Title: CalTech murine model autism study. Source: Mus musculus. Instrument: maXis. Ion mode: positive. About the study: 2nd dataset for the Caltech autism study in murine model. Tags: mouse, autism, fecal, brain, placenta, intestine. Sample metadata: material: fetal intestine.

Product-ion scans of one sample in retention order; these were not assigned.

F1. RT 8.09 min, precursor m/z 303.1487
88.038/43 136.933/69 154.944/97 172.954/100 190.962/54 228.981/86 246.989/70 279.151/59 288.155/44 292.140/83.

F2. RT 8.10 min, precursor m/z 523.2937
88.040/13 106.049/17 155.010/13 173.021/6 184.074/14 341.306/100 342.310/15 354.302/8 421.268/16 508.307/18.

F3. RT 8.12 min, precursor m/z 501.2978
174.954/25 308.953/22 341.307/43 342.311/22 443.253/24 461.263/100 462.263/34 477.229/32 479.781/25 501.300/45.

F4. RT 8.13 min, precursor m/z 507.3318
88.049/2 195.003/4 367.318/13 389.244/2 461.263/8 462.267/6 477.296/4 504.302/16 505.319/6 507.330/100.

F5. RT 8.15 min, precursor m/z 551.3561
207.997/12 341.306/4 443.250/6 461.263/4 489.302/4 526.004/4 528.005/7 548.302/26 549.294/13 551.354/100.

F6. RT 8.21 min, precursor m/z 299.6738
175.028/13 180.964/15 184.077/24 252.937/17 254.993/14 258.048/14 291.137/16 291.174/21 291.681/14 299.672/100.

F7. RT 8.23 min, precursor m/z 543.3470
104.106/45 146.984/13 184.072/6 267.236/7 341.307/8 477.215/7 487.281/58 506.362/8 508.004/8 543.349/100.

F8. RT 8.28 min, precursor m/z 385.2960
83.020/8 188.836/8 198.963/8 259.165/9 270.908/8 303.181/8 346.076/8 368.257/13 372.235/7 385.293/100.

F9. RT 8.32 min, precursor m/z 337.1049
136.118/13 151.100/12 183.037/14 225.012/13 245.221/17 267.862/13 312.079/15 319.104/12 319.893/14 337.106/100.

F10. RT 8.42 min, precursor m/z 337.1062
128.107/12 152.974/14 154.930/14 158.927/12 217.989/15 297.979/15 303.124/13 315.862/12 318.389/15 337.103/100.

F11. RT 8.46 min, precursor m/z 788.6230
184.074/100 185.077/13 204.090/5 605.552/12 786.607/5.

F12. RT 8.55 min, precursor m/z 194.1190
135.043/24 147.029/7 149.019/14 149.957/6 151.049/5 152.962/14 167.070/6 170.959/7 194.117/100.

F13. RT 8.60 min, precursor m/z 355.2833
139.147/10 204.954/12 231.085/9 236.997/10 275.880/13 280.933/10 312.859/10 331.297/23 333.314/13 355.279/100.

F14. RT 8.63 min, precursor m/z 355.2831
176.947/14 223.950/10 227.046/11 252.910/10 287.915/9 323.374/10 331.304/28 334.149/12 349.320/12 355.281/100.

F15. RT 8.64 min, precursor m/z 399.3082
301.921/6 304.290/11 310.143/6 310.349/5 348.067/6 348.852/7 386.826/5 397.258/8 397.301/6 399.308/100.

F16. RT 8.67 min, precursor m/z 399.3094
123.035/10 123.083/8 143.017/8 237.999/8 258.916/9 277.949/10 339.143/8 351.840/12 357.852/8 399.307/100.

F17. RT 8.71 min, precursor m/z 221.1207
83.048/14 117.068/12 149.012/59 164.073/15 167.020/16 174.977/12 175.093/15 184.103/13 212.119/19 221.121/100.

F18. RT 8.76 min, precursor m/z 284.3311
85.102/11 95.086/10 126.966/10 169.014/11 208.889/14 231.892/11 243.925/12 256.844/12 281.807/12 284.330/100.

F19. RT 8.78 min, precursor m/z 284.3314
109.105/12 111.081/10 139.081/12 145.103/10 243.030/10 243.243/12 248.196/10 274.078/12 282.258/11 284.331/100.

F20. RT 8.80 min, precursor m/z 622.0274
184.075/5 279.332/5 361.201/5 453.070/5 475.996/5 541.011/4 619.367/7 619.435/24 620.436/5 622.031/100.

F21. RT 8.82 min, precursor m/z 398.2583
131.002/6 149.015/8 167.024/6 203.175/6 209.120/9 287.237/7 343.192/21 361.201/10 379.285/8 398.261/100.

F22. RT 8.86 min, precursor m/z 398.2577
131.002/35 135.122/24 171.118/24 241.257/22 286.111/27 287.248/55 326.946/21 361.201/27 379.274/25 398.261/100.

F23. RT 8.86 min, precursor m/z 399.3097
126.041/3 199.066/2 204.084/2 247.240/2 250.940/3 257.132/2 304.855/2 311.296/2 381.199/3 399.310/100.

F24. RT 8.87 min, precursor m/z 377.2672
83.081/11 133.085/17 177.108/14 195.121/26 197.131/16 259.253/11 269.227/18 287.232/15 354.089/12 377.269/100.

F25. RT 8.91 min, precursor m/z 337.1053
117.977/14 158.960/10 163.074/15 180.962/13 270.934/13 281.076/17 308.869/12 310.843/14 335.130/17 337.106/100.

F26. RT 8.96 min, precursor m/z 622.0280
245.935/9 305.078/7 393.967/8 430.806/6 455.987/6 486.327/7 540.010/11 619.359/6 620.364/10 622.027/100.

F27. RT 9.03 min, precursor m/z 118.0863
76.933/2 118.086/100.

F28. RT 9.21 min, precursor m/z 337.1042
177.019/15 270.138/23 304.992/20 312.192/16 324.059/19 329.201/34 330.213/19 331.212/20 335.252/31 337.107/100.

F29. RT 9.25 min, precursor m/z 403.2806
184.073/11 203.997/15 293.176/12 311.200/20 355.198/16 359.256/12 360.791/14 379.015/15 386.949/11 403.281/100.

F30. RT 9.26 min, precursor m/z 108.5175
85.006/58 98.015/61 98.079/22 105.016/47 106.014/100.

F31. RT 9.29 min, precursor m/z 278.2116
118.967/8 151.063/32 166.088/63 201.920/9 211.908/8 220.908/11 228.121/10 242.854/10 257.138/12 278.214/100.

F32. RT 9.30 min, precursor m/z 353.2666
77.003/10 184.075/57 264.273/18 265.272/15 295.289/10 313.289/20 331.303/27 343.290/16 351.239/34 353.267/100.

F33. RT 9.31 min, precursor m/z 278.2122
151.064/75 166.085/79 192.911/10 210.922/20 233.946/8 238.952/9 257.907/10 266.103/9 274.947/9 278.213/100.

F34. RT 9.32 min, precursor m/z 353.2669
184.077/34 197.080/7 264.268/11 265.275/7 331.302/19 342.115/10 344.300/12 351.228/67 351.263/17 353.267/100.

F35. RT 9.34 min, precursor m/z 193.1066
83.086/57 108.088/83 118.079/57 126.053/57 133.040/100 135.043/59 152.947/63 174.910/80 181.033/57 184.005/48.

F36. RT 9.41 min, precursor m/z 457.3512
152.156/5 188.051/4 241.026/4 349.078/3 401.753/3 408.228/3 414.738/3 445.318/4 454.275/3 457.355/100.

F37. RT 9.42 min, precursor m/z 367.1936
188.032/16 235.843/24 264.279/17 276.899/24 313.191/15 329.948/20 336.657/18 342.983/18 365.130/25 367.195/100.

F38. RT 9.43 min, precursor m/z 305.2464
79.051/12 137.114/10 163.146/14 167.118/10 191.183/16 221.153/14 263.941/11 269.220/10 287.252/10 305.250/100.

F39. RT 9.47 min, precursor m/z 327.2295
131.053/10 145.103/11 206.015/10 233.901/14 238.881/10 261.844/12 261.896/14 281.906/10 325.268/28 327.232/100.

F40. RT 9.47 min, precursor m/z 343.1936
136.121/10 146.121/8 184.070/11 211.065/6 246.932/6 256.264/6 264.271/9 301.010/6 341.262/13 343.196/100.

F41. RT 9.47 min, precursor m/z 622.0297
115.961/5 228.950/5 362.209/5 393.967/5 430.676/6 477.996/5 539.998/14 578.979/7 619.377/9 622.028/100.

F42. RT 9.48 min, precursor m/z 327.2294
186.941/8 233.889/15 238.104/14 238.913/9 264.881/8 279.903/21 280.915/8 286.302/9 325.273/45 327.226/100.

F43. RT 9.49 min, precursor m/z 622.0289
245.935/7 254.023/6 278.984/6 316.192/6 343.191/10 361.214/7 413.982/6 540.004/14 619.378/12 622.031/100.

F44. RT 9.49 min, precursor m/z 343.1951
124.988/13 137.032/11 184.078/21 189.043/12 211.069/15 245.223/15 279.912/18 287.233/15 341.227/18 343.196/100.

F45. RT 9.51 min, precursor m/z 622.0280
204.968/4 205.207/5 314.772/4 361.201/4 373.972/7 413.974/4 540.005/6 619.368/11 620.376/6 622.031/100.

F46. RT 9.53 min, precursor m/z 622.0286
228.909/6 232.915/6 331.954/7 343.192/13 361.205/8 540.009/10 602.026/6 619.353/5 620.366/7 622.027/100.

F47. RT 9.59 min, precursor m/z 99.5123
88.022/76 96.008/89 97.010/100.

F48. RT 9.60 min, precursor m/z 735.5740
184.074/39 339.232/9 379.281/100 380.287/29 381.296/10 395.229/7 408.787/7 408.951/7 479.110/8 732.562/8.

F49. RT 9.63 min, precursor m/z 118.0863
98.951/3 118.086/100.

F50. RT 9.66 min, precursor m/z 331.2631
95.082/19 121.106/12 161.136/13 203.182/15 208.148/13 235.173/13 236.159/12 237.188/17 249.185/17 331.266/100.

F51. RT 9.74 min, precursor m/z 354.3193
184.073/100 239.240/13 264.276/30 265.270/23 323.150/13 331.307/59 343.292/51 350.324/15 352.190/12 354.321/58.

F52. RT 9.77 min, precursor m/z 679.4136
87.047/11 184.073/100 265.190/9 352.762/11 379.289/12 417.789/9 420.843/10 487.651/11 677.396/30 679.423/78.

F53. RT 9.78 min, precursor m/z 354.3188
124.999/20 126.059/20 184.073/100 224.115/16 264.268/50 265.269/25 331.300/67 332.321/22 343.287/39 354.318/53.

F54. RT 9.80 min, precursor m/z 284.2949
192.853/15 192.910/14 220.941/20 242.248/18 244.981/15 252.937/16 262.917/12 263.815/12 274.039/12 284.297/100.

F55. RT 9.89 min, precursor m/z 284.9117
139.992/53 225.231/56 228.992/53 233.900/91 238.882/72 242.109/49 242.249/100 249.922/60 261.075/49 283.256/65.

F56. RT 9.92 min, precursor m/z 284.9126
133.953/27 170.933/22 204.919/22 242.247/100 243.240/23 253.902/26 260.141/19 260.890/21 261.903/30 279.894/25.

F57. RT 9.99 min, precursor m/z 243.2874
116.972/23 153.129/39 171.083/18 180.097/21 208.880/17 215.880/21 226.184/19 226.901/18 238.919/21 243.286/100.

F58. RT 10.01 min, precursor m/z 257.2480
109.099/14 187.166/21 210.925/19 213.888/14 220.887/19 228.892/13 235.894/18 251.907/19 252.904/12 257.250/100.

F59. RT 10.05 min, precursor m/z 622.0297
126.992/4 141.018/5 285.953/4 292.264/8 293.261/5 312.305/4 540.019/6 558.019/5 619.365/14 622.027/100.

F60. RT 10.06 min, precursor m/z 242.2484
84.081/2 97.088/2 118.983/2 128.155/2 130.121/2 134.961/2 180.161/2 210.923/2 230.840/2 242.249/100.

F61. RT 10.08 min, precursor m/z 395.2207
174.986/32 191.001/14 201.025/14 313.163/18 331.179/36 332.177/14 349.184/14 353.286/28 367.199/100 372.206/65.

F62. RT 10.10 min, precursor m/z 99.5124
87.005/10 88.024/9 91.029/7 97.010/100 97.032/10 98.007/8.

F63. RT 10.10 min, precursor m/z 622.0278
169.004/5 184.071/5 230.935/6 338.213/5 349.954/5 478.988/7 540.008/8 561.024/5 619.359/7 622.027/100.

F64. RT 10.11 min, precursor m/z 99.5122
87.007/11 87.958/13 88.005/19 96.001/10 97.009/100 97.028/13 97.086/11 98.006/11.

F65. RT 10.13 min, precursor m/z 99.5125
96.010/26 97.009/100 97.945/15.

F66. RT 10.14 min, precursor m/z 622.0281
117.092/7 184.070/5 287.942/6 310.993/5 351.967/5 455.978/7 510.874/5 540.006/8 619.369/17 622.031/100.

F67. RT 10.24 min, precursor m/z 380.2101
142.998/47 167.035/52 174.991/43 189.005/51 199.032/32 337.164/38 339.184/45 339.222/56 357.193/100 359.181/36.

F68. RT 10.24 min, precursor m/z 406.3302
83.019/7 101.069/8 295.159/10 339.219/56 340.229/18 344.200/8 357.235/12 360.327/39 385.232/9 406.327/100.

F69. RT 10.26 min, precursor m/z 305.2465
121.026/6 167.087/7 204.875/9 209.074/8 212.235/8 238.908/7 262.806/11 280.895/9 292.911/10 305.247/100.

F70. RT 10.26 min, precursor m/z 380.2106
142.980/25 142.999/33 189.008/30 203.018/38 310.856/26 339.180/90 357.192/100 358.197/34 359.194/49 378.303/22.

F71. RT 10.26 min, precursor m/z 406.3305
184.075/18 234.921/10 264.268/9 265.271/11 339.220/46 340.221/21 357.226/17 360.323/28 361.321/9 406.329/100.

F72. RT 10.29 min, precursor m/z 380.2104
130.998/22 164.999/25 174.989/22 201.021/24 237.105/26 339.185/72 339.215/26 357.192/100 359.182/26 380.211/23.

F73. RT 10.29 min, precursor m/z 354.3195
107.052/12 145.103/17 184.075/18 264.273/38 265.269/16 313.287/24 331.299/78 343.785/12 350.314/15 354.322/100.

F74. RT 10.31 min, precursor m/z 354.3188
89.041/23 118.078/22 126.973/22 139.114/23 184.074/64 264.274/59 331.145/26 331.297/100 350.290/27 351.833/37.

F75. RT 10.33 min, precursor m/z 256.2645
79.055/10 111.117/10 139.991/9 145.109/10 194.861/7 201.890/7 221.884/7 233.902/29 251.908/10 256.264/100.

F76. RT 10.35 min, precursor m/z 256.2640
98.096/9 185.878/6 186.964/6 216.870/6 231.957/6 233.902/45 251.915/6 252.881/7 252.910/9 256.266/100.

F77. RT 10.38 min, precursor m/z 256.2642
80.999/9 117.964/7 130.072/7 150.952/8 168.927/7 213.006/8 244.143/10 247.890/8 251.920/12 256.266/100.

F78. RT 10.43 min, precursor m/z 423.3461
83.016/9 90.978/11 205.027/10 258.823/9 260.273/13 304.950/9 341.166/11 385.223/9 395.731/16 423.346/100.

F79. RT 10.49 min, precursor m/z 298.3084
256.266/100 257.269/10 298.312/11.

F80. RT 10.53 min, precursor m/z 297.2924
256.264/100 257.267/26.

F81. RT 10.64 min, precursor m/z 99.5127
74.933/5 78.998/9 88.004/9 92.949/8 96.011/10 97.010/100 97.074/9 98.010/27.

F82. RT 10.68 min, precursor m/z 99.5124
78.999/36 87.946/15 88.005/18 88.058/7 88.120/17 89.953/17 97.008/100 98.009/20.

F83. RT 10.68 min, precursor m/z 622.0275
245.936/6 246.921/5 247.938/5 371.783/5 475.982/8 477.974/6 539.983/6 573.355/5 619.366/8 622.030/100.

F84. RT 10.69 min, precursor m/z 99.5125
88.003/56 88.995/36 97.009/100 98.005/21.

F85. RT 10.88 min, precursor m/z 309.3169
81.064/30 95.088/20 125.949/21 177.129/25 184.018/24 188.899/20 210.933/21 214.872/28 243.874/20 270.278/100.

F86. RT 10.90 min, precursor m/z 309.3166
81.069/14 85.102/14 156.142/10 210.923/14 220.901/9 264.901/9 270.278/23 271.277/9 278.186/11 309.314/100.

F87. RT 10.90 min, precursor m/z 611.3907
87.043/8 173.022/4 203.130/6 258.167/5 468.929/3 506.352/4 589.388/4 608.904/13 609.414/5 611.390/100.

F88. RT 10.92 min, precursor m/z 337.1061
214.111/11 243.175/8 244.909/8 268.859/5 335.300/10 337.110/100.

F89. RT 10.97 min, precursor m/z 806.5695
124.999/6 184.073/100 185.077/6 623.506/8 751.529/5 806.575/64.

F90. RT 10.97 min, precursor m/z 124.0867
123.053/15 123.093/7 124.062/13 124.087/100 124.116/3.

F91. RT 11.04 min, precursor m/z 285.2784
103.070/19 220.874/28 233.897/21 251.914/16 256.890/21 261.892/33 262.898/29 263.894/19 279.905/48 285.276/100.

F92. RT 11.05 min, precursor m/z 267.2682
84.082/39 85.101/68 109.102/68 111.118/61 124.121/33 145.011/32 212.153/97 238.917/100 243.879/38 261.932/39.

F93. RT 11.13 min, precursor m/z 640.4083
80.950/3 87.043/9 193.100/2 200.122/2 258.161/3 340.353/2 617.917/4 637.920/12 638.419/4 640.410/100.

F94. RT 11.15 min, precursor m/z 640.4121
81.033/3 87.043/7 145.089/3 203.130/4 229.143/2 617.408/4 637.929/15 638.433/16 638.907/2 640.410/100.

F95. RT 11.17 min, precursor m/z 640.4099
87.043/15 117.090/6 229.141/5 244.169/4 345.742/4 498.507/3 570.096/4 637.929/22 638.435/7 640.411/100.

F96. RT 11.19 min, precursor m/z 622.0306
87.045/49 88.046/8 246.918/8 336.953/15 385.754/9 393.986/11 540.002/9 558.015/10 619.361/13 622.032/100.

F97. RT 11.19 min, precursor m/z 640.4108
87.044/9 99.082/3 222.117/4 582.351/3 617.409/8 617.924/4 637.839/3 637.939/23 638.438/8 640.412/100.

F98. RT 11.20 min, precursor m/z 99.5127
77.943/44 88.007/30 92.943/23 97.009/100.

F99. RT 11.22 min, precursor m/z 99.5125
76.932/6 79.017/12 88.004/36 96.880/12 97.009/100 98.006/10.

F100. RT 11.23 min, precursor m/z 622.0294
81.072/5 87.043/13 117.083/5 145.087/4 540.009/5 542.013/4 595.827/4 619.365/15 620.385/8 622.029/100.
